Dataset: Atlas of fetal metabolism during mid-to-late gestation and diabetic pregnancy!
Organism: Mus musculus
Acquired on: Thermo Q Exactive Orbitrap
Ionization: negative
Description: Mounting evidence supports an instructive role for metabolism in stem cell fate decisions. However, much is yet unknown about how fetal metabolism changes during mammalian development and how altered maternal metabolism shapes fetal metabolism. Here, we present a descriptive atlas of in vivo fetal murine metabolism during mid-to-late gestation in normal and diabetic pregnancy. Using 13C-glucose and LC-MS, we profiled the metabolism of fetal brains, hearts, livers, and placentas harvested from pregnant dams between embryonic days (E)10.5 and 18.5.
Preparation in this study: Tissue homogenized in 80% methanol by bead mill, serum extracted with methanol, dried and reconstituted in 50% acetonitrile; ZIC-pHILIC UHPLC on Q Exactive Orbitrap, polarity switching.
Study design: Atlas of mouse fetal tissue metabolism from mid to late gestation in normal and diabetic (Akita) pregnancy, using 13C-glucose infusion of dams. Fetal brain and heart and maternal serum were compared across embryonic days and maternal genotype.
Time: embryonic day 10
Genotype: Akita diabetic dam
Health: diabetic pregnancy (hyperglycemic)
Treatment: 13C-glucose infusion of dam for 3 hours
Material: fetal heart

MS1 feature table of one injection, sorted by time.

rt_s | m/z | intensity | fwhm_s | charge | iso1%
26 | 194.905 | 1.1e5 | 13 | - | -
26 | 117.927 | 6.6e4 | 13 | - | -
26 | 166.031 | 4.1e4 | 70 | - | -
26 | 143.914 | 3.4e4 | 24 | - | -
36 | 167.052 | 2.9e4 | 31 | - | -
53 | 166.060 | 2.7e4 | 34 | - | -
53 | 237.133 | 1.2e4 | 41 | - | -
56 | 167.052 | 2.8e4 | 37 | - | -
60 | 166.076 | 4.0e4 | 54 | - | -
60 | 183.027 | 2.6e4 | 27 | - | -
67 | 182.956 | 7.3e4 | 17 | - | -
70 | 182.897 | 4.4e4 | 44 | - | -
77 | 182.935 | 1.1e5 | 13 | - | -
77 | 166.028 | 3.4e4 | 20 | - | -
80 | 182.987 | 9.4e4 | 16 | - | -
86 | 72.590 | 2.8e5 | 11 | - | -
88 | 77.477 | 4.9e5 | 25 | - | -
88 | 421.271 | 4.0e5 | 11 | - | -
88 | 323.295 | 3.9e5 | 17 | - | -
88 | 547.421 | 3.3e5 | 16 | - | -
91 | 473.280 | 4.9e5 | 27 | - | -
91 | 527.263 | 4.9e5 | 16 | - | -
91 | 393.240 | 4.4e5 | 19 | - | -
94 | 425.256 | 4.5e5 | 25 | - | -
94 | 70.816 | 4.4e5 | 22 | - | -
94 | 250.145 | 3.9e5 | 16 | - | -
94 | 365.235 | 3.6e5 | 27 | - | -
96 | 417.209 | 4.6e5 | 25 | - | -
96 | 557.476 | 4.6e5 | 11 | - | -
96 | 463.110 | 4.4e5 | 22 | - | -
96 | 277.216 | 4.3e5 | 25 | - | -
96 | 371.113 | 4.3e5 | 24 | - | -
96 | 240.058 | 4.0e5 | 22 | - | -
96 | 277.164 | 3.9e5 | 27 | - | -
96 | 339.265 | 3.7e5 | 33 | - | -
96 | 328.182 | 3.6e5 | 19 | - | -
96 | 431.337 | 3.0e5 | 19 | - | -
99 | 209.153 | 5.0e5 | 14 | - | -
99 | 239.164 | 4.9e5 | 11 | - | -
99 | 373.258 | 4.7e5 | 24 | - | -
